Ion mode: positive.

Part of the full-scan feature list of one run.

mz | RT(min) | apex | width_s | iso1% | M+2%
513.422 | 15.89 | 1.4e2 | 3 | - | -
486.505 | 15.89 | 1.3e2 | 47 | - | -
377.303 | 15.89 | 1.2e2 | 5 | - | -
685.637 | 15.89 | 8.3e1 | 8 | - | -
367.308 | 15.89 | 8.2e1 | 12 | - | -
706.707 | 15.89 | 6.6e1 | 6 | - | -
653.686 | 15.89 | 6.4e1 | 17 | - | -
341.935 | 15.89 | 6.2e1 | 6 | - | -
400.390 | 15.89 | 4.8e1 | 6 | - | -
557.483 | 15.90 | 1.6e2 | 8 | - | -
682.625 | 15.90 | 1.2e2 | 42 | - | -
596.502 | 15.90 | 1.0e2 | 4 | - | -
417.327 | 15.90 | 6.0e1 | 3 | - | -
704.540 | 15.90 | 4.7e1 | 5 | - | -
370.346 | 15.90 | 4.7e1 | 9 | - | -
637.642 | 15.91 | 1.6e2 | 40 | - | -
486.406 | 15.91 | 1.3e2 | 13 | - | -
500.421 | 15.91 | 1.3e2 | 10 | - | -
335.285 | 15.91 | 1.1e2 | 3 | - | -
457.353 | 15.91 | 8.9e1 | 8 | - | -
710.656 | 15.91 | 8.0e1 | 3 | - | -
389.295 | 15.91 | 6.3e1 | 9 | - | -
740.686 | 15.91 | 6.2e1 | 6 | - | -
672.632 | 15.91 | 1.9e2 | 6 | - | -
585.521 | 15.91 | 1.6e2 | 18 | - | -
528.551 | 15.91 | 1.6e2 | 25 | - | -
599.522 | 15.91 | 1.5e2 | 8 | - | -
515.431 | 15.91 | 1.5e2 | 3 | - | -
556.582 | 15.91 | 1.4e2 | 10 | - | -
655.579 | 15.91 | 1.1e2 | 2 | - | -
704.693 | 15.91 | 9.3e1 | 9 | - | -
432.365 | 15.91 | 8.8e1 | 21 | - | -
395.347 | 15.91 | 6.9e1 | 3 | - | -
699.656 | 15.91 | 6.8e1 | 3 | - | -
744.574 | 15.91 | 5.6e1 | 6 | - | -
402.308 | 15.91 | 4.8e1 | 7 | - | -
500.518 | 15.92 | 1.1e2 | 8 | - | -
687.657 | 15.92 | 9.2e1 | 10 | - | -
716.699 | 15.92 | 7.7e1 | 12 | - | -
701.660 | 15.92 | 7.0e1 | 3 | - | -
387.278 | 15.92 | 6.2e1 | 15 | - | -
639.654 | 15.93 | 1.2e2 | 6 | - | -
499.400 | 15.93 | 1.1e2 | 13 | - | -
366.318 | 15.93 | 1.1e2 | 19 | - | -
384.351 | 15.93 | 6.3e1 | 4 | - | -
738.674 | 15.93 | 5.3e1 | 5 | - | -
515.546 | 15.93 | 5.2e1 | 10 | - | -
386.372 | 15.93 | 4.2e1 | 5 | - | -
423.371 | 15.94 | 1.9e2 | 5 | - | -
627.570 | 15.94 | 1.6e2 | 9 | - | -
666.691 | 15.94 | 1.2e2 | 5 | - | -
712.649 | 15.94 | 1.2e2 | 13 | - | -
377.297 | 15.94 | 1.1e2 | 4 | - | -
397.347 | 15.94 | 8.9e1 | 4 | - | -
611.521 | 15.94 | 7.8e1 | 3 | - | -
399.362 | 15.94 | 7.2e1 | 5 | - | -
529.560 | 15.94 | 6.2e1 | 11 | - | -
457.457 | 15.94 | 6.1e1 | 8 | - | -
329.289 | 15.94 | 3.8e1 | 7 | - | -
367.313 | 15.95 | 9.0e1 | 4 | - | -
469.357 | 15.95 | 8.4e1 | 8 | - | -
431.341 | 15.95 | 8.3e1 | 9 | - | -
481.347 | 15.95 | 6.6e1 | 4 | - | -
444.459 | 15.95 | 6.3e1 | 20 | - | -
442.349 | 15.95 | 4.5e1 | 7 | - | -
613.545 | 15.96 | 1.4e2 | 7 | - | -
682.616 | 15.96 | 1.2e2 | 5 | - | -
641.564 | 15.96 | 1.1e2 | 6 | - | -
146.987 | 15.96 | 1.0e2 | 15 | - | -
420.361 | 15.96 | 1.0e2 | 60 | - | -
638.560 | 15.96 | 1.0e2 | 5 | - | -
444.356 | 15.96 | 7.8e1 | 10 | - | -
395.339 | 15.96 | 7.0e1 | 6 | - | -
378.317 | 15.96 | 6.9e1 | 7 | - | -
487.508 | 15.96 | 4.8e1 | 7 | - | -
654.599 | 15.97 | 1.8e2 | 22 | - | -
647.628 | 15.97 | 1.7e2 | 49 | - | -
182.978 | 15.97 | 1.3e2 | 14 | - | -
698.628 | 15.97 | 1.3e2 | 3 | - | -
663.664 | 15.97 | 1.2e2 | 10 | - | -
403.305 | 15.97 | 5.6e1 | 8 | - | -
864.660 | 15.97 | 4.9e1 | 5 | - | -
142.996 | 15.97 | 4.8e1 | 7 | - | -
663.658 | 15.97 | 1.3e2 | 22 | - | -
689.666 | 15.97 | 1.0e2 | 7 | - | -
407.343 | 15.97 | 9.2e1 | 9 | - | -
525.399 | 15.97 | 9.2e1 | 8 | - | -
671.637 | 15.97 | 8.0e1 | 4 | - | -
402.302 | 15.97 | 5.4e1 | 6 | - | -
675.519 | 15.97 | 4.7e1 | 5 | - | -
501.536 | 15.97 | 3.8e1 | 5 | - | -
596.512 | 15.98 | 1.3e2 | 5 | - | -
584.617 | 15.98 | 1.2e2 | 19 | - | -
352.307 | 15.98 | 1.0e2 | 25 | - | -
701.671 | 15.98 | 7.6e1 | 10 | - | -
285.302 | 15.98 | 6.6e1 | 9 | - | -
389.288 | 15.98 | 6.5e1 | 5 | - | -
678.686 | 15.99 | 1.5e2 | 16 | - | -
661.644 | 15.99 | 1.4e2 | 28 | - | -
625.645 | 15.99 | 1.3e2 | 2 | - | -
